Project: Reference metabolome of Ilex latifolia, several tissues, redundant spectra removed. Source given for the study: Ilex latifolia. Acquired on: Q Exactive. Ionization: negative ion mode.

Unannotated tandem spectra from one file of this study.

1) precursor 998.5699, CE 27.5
strong (>30%): 92.3558 121.3859 146.2785 324.4919 428.0542 593.7724

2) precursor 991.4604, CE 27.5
strong (>30%): 96.9603
medium (5-30%): 79.9575

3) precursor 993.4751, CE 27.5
strong (>30%): 96.9602
medium (5-30%): 79.9575

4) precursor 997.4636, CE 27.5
strong (>30%): 88.9882

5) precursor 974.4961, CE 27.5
strong (>30%): 751.4573 752.4566
medium (5-30%): 349.7833 750.4595 836.4075

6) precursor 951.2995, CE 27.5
strong (>30%): 137.0609 181.0508 475.1458
medium (5-30%): 109.0296 119.0503 121.0297 135.0454 476.1498
weak (<5%): 109.0660

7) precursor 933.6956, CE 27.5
strong (>30%): 455.3533 933.6963
medium (5-30%): 456.3571

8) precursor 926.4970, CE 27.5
strong (>30%): 209.1184 210.1213 397.1315 439.3228 770.2216 826.9278
medium (5-30%): 86.0849 97.1261 282.2536

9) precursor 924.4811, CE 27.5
strong (>30%): 69.0317 160.9414 207.1031 455.3527 737.1933

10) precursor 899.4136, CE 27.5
strong (>30%): 449.2031
medium (5-30%): 71.0140 209.1186 269.1396 450.2072
weak (<5%): 89.0246 207.1390 225.1498

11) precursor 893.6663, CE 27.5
strong (>30%): 437.3065
medium (5-30%): 438.3094 455.3544

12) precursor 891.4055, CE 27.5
strong (>30%): 96.9602

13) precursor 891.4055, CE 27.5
strong (>30%): 96.9602

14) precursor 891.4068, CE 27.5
strong (>30%): 96.9602

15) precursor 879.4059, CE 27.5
strong (>30%): 96.9602

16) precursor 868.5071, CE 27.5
strong (>30%): 61.9883

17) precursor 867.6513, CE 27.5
strong (>30%): 437.3063
medium (5-30%): 438.3096

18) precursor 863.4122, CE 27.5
strong (>30%): 96.9602

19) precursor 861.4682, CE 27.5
strong (>30%): 80.9653 861.4691
medium (5-30%): 71.0139 78.9859 79.9574 94.9810 134.9764 152.9865 164.9864 225.0077

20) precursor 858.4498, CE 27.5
strong (>30%): 61.9884

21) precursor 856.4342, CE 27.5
strong (>30%): 61.9884
medium (5-30%): 793.4388

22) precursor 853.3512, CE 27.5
strong (>30%): 181.0508 196.0742 211.0977 421.1870 631.2767
medium (5-30%): 71.0139 197.0818 209.0821 209.1183 632.2797

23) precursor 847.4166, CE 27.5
strong (>30%): 96.9602
medium (5-30%): 78.9591

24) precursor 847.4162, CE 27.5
strong (>30%): 96.9602
weak (<5%): 78.9591

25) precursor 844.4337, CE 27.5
strong (>30%): 61.9884

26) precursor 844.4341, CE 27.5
strong (>30%): 61.9883

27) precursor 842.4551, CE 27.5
strong (>30%): 61.9883

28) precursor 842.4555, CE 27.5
strong (>30%): 61.9883

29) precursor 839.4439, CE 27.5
strong (>30%): 88.9881
medium (5-30%): 60.9931 89.0245

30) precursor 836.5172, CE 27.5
strong (>30%): 61.9884

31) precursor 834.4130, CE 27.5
strong (>30%): 61.9883

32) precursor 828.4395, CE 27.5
strong (>30%): 61.9883

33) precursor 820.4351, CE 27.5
strong (>30%): 61.9884

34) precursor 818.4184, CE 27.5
strong (>30%): 61.9884

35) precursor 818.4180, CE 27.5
strong (>30%): 61.9884

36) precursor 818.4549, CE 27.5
strong (>30%): 61.9883

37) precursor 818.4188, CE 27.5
strong (>30%): 61.9883

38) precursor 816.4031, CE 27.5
strong (>30%): 61.9883

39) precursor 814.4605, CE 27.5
strong (>30%): 61.9884

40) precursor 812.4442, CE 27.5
strong (>30%): 61.9883

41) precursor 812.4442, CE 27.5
strong (>30%): 61.9884

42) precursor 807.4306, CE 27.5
strong (>30%): 61.9882 78.9591 96.9600 191.0565 209.1184 291.1972 293.2117 807.4241
medium (5-30%): 59.0138 481.1138

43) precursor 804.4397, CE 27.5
strong (>30%): 61.9883

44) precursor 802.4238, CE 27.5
strong (>30%): 61.9884

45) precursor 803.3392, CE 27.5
strong (>30%): 96.9602

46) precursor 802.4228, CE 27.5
strong (>30%): 61.9884

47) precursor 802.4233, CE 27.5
strong (>30%): 61.9883

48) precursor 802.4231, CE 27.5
strong (>30%): 61.9883

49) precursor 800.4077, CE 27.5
strong (>30%): 61.9883

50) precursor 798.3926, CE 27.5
strong (>30%): 61.9884

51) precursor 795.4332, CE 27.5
strong (>30%): 116.9287
medium (5-30%): 99.9260 117.9288

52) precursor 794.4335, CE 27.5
strong (>30%): 61.9884 116.9287
medium (5-30%): 96.9602 116.9726 117.9288 118.9697
weak (<5%): 99.9260 117.0195

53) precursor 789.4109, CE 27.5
strong (>30%): 80.9653 789.4106
medium (5-30%): 71.0139 78.9859 79.9575 94.9809 148.9913 152.9863 164.9865 225.0075

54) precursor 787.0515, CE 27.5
strong (>30%): 59.0138 159.0150 178.9507 201.0257 217.0031 301.0269 303.0248 320.9618
medium (5-30%): 136.9401 302.0287

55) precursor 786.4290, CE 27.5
strong (>30%): 61.9883

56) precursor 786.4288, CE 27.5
strong (>30%): 61.9884

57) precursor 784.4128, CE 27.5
strong (>30%): 61.9884

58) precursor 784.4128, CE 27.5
strong (>30%): 61.9884

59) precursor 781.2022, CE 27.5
strong (>30%): 78.9591 96.9697
medium (5-30%): 439.0855

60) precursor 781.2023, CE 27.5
strong (>30%): 78.9591 96.9697
medium (5-30%): 439.0860

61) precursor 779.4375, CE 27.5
strong (>30%): 191.0562
medium (5-30%): 78.9591 85.0296

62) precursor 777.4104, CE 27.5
strong (>30%): 80.9652 777.4106
medium (5-30%): 71.0139 78.9860 79.9574 94.9809 122.9759 148.9915 164.9863 225.0075

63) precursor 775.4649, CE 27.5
strong (>30%): 96.9602

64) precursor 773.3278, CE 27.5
strong (>30%): 96.9602
weak (<5%): 78.9591

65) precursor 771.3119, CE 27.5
strong (>30%): 96.9602

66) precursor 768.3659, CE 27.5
strong (>30%): 61.9883

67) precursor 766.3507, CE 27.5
strong (>30%): 61.9883

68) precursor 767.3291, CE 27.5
strong (>30%): 96.9602
medium (5-30%): 767.3293
weak (<5%): 75.0088 85.0295

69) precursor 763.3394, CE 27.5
strong (>30%): 88.9881
medium (5-30%): 60.9931

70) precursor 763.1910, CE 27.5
strong (>30%): 78.9591 96.9602 96.9697
medium (5-30%): 763.1921
weak (<5%): 665.2132

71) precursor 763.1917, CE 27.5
strong (>30%): 78.9591 96.9697
medium (5-30%): 763.1928

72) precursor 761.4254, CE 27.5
strong (>30%): 209.1185 279.2328
medium (5-30%): 61.9883 78.9590 152.9963 227.1290 235.0826 277.2163 280.2361 761.4153

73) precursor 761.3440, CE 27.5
strong (>30%): 96.9602

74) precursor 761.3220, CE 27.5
strong (>30%): 88.9881
medium (5-30%): 60.9931 96.9602
weak (<5%): 89.0246

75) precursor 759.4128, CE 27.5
strong (>30%): 78.9592 152.9958 209.1185 277.2182
medium (5-30%): 61.9883 211.1357 227.1301 253.0946 253.2173 447.2176

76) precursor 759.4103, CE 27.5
strong (>30%): 78.9591 152.9961 207.1025 279.2328
medium (5-30%): 61.9883 225.1121 293.2125 295.2276 723.4323 724.4379

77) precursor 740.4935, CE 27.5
strong (>30%): 61.9884

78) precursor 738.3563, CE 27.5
strong (>30%): 61.9883

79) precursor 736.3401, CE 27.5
strong (>30%): 61.9884

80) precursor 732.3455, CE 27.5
strong (>30%): 61.9884

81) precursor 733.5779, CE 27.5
strong (>30%): 455.3539
medium (5-30%): 61.9884 78.9593 456.3575
weak (<5%): 400.9298

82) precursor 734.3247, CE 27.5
strong (>30%): 61.9884

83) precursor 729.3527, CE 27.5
strong (>30%): 96.9602
weak (<5%): 631.3848

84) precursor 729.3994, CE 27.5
strong (>30%): 61.9882 67.9149 152.9951 158.9159 160.8892 374.3392 583.8473

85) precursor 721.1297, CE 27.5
strong (>30%): 96.9602

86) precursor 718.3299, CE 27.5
strong (>30%): 61.9884

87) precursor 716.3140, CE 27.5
strong (>30%): 61.9884

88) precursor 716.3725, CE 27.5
strong (>30%): 61.9883

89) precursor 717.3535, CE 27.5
strong (>30%): 96.9602
medium (5-30%): 61.9884 78.9591 96.9694

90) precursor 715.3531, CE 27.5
strong (>30%): 96.9602
medium (5-30%): 78.9592 96.9695
weak (<5%): 79.9573 119.0503 715.3531

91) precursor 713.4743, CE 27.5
strong (>30%): 713.4738
weak (<5%): 191.0566 677.4962 678.5040

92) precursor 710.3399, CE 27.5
strong (>30%): 61.9883

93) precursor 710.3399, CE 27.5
strong (>30%): 61.9883

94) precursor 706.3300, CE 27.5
strong (>30%): 61.9883

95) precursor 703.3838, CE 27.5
strong (>30%): 61.9883 109.0656 277.2173
medium (5-30%): 137.1435

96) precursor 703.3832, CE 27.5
strong (>30%): 61.9883 78.9590 109.0660 152.9956 207.1025 255.2336 277.2174
medium (5-30%): 171.1015 189.0919 391.2272

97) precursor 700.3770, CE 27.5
strong (>30%): 61.9883

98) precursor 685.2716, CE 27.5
strong (>30%): 505.2080
medium (5-30%): 59.0122 59.0156 71.0115 71.0160 101.0272 109.0324 189.1320 506.2105 685.2672

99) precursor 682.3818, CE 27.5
strong (>30%): 61.9884

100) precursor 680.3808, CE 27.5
strong (>30%): 61.9883
